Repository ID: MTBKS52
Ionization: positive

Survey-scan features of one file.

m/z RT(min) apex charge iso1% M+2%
293.893 14.37 8.1e0 - - -
760.551 14.37 5.1e0 - - -
113.518 14.38 9.1e0 - - -
111.698 14.38 6.1e0 - - -
115.969 14.38 2.7e1 - - -
241.890 14.39 1.9e1 - - -
112.520 14.40 3.4e1 - - -
244.894 14.40 1.1e1 - - -
101.016 14.40 9.3e0 - - -
548.550 14.40 4.1e0 - - -
113.017 14.41 3.0e1 - - -
149.026 14.41 1.0e1 - - -
505.261 14.42 3.2e1 - - -
639.168 14.42 1.4e1 - - -
483.284 14.42 1.3e1 - - -
399.318 14.42 1.0e1 - - -
291.624 14.42 6.1e0 - - -
102.509 14.42 5.1e0 - - -
286.908 14.43 1.2e1 - - -
153.959 14.43 4.1e0 - - -
110.521 14.43 3.0e0 - - -
178.991 14.44 9.1e0 - - -
102.131 14.44 9.1e0 - - -
564.552 14.44 7.1e0 - - -
478.460 14.44 5.1e0 - - -
311.263 14.45 3.7e1 - - -
285.914 14.45 7.1e0 - - -
103.958 14.46 5.1e0 - - -
114.017 14.47 1.0e1 - - -
101.969 14.47 8.7e0 - - -
100.959 14.47 8.1e0 - - -
578.587 14.47 8.1e0 - - -
270.099 14.48 3.4e1 - - -
113.970 14.49 1.2e1 - - -
510.494 14.49 8.5e0 - - -
506.271 14.49 8.1e0 - - -
111.965 14.49 7.9e0 - - -
182.966 14.50 2.9e1 - - -
142.995 14.50 2.1e1 - - -
687.116 14.50 6.5e0 - - -
167.993 14.50 5.1e0 - - -
224.989 14.50 5.1e0 - - -
188.974 14.51 7.1e0 - - -
101.508 14.52 1.3e1 - - -
223.993 14.53 2.3e1 - - -
178.990 14.53 5.1e0 - - -
110.021 14.54 1.4e1 - - -
480.449 14.54 1.2e1 - - -
102.132 14.54 1.2e1 - - -
186.984 14.55 3.0e1 - - -
101.510 14.55 1.1e1 - - -
564.560 14.55 1.1e1 - - -
101.012 14.55 1.0e1 - - -
578.595 14.55 9.1e0 - - -
291.901 14.55 7.1e0 - - -
539.200 14.56 3.5e1 - - -
311.269 14.56 3.0e1 - - -
494.487 14.56 1.1e1 - - -
244.886 14.56 1.0e1 - - -
137.964 14.56 7.1e0 - - -
539.191 14.57 3.1e1 - - -
271.103 14.57 1.7e1 - - -
526.549 14.57 7.1e0 - - -
448.256 14.59 2.0e1 - - -
505.257 14.60 3.7e1 - - -
485.295 14.60 1.3e1 - - -
616.587 14.60 7.4e0 1 55 -
508.497 14.60 1.0e1 - - -
117.964 14.60 1.0e1 - - -
185.993 14.60 5.9e0 - - -
223.990 14.62 2.3e1 - - -
101.075 14.63 3.2e1 - - -
110.978 14.63 4.3e0 - - -
507.280 14.64 1.3e1 - - -
291.618 14.64 7.1e0 - - -
115.967 14.65 1.9e1 - - -
313.282 14.66 3.8e1 - - -
311.268 14.66 3.1e1 - - -
302.983 14.66 1.6e1 - - -
391.816 14.66 9.1e0 - - -
576.570 14.66 8.1e0 - - -
682.378 14.66 7.1e0 - - -
647.607 14.66 3.0e0 - - -
110.021 14.67 1.5e1 - - -
540.192 14.67 9.4e0 - - -
113.515 14.67 7.1e0 - - -
207.024 14.67 5.1e0 - - -
679.712 14.67 3.0e0 - - -
484.502 14.68 9.1e0 - - -
100.012 14.69 2.0e1 - - -
498.508 14.69 8.1e0 - - -
523.511 14.69 7.1e0 - - -
595.615 14.69 6.1e0 - - -
312.261 14.69 6.1e0 - - -
588.547 14.70 7.1e0 - - -
182.196 14.70 7.1e0 - - -
624.626 14.70 6.1e0 - - -
539.198 14.71 3.6e1 - - -
448.268 14.71 2.9e1 - - -
142.993 14.71 2.1e1 - - -
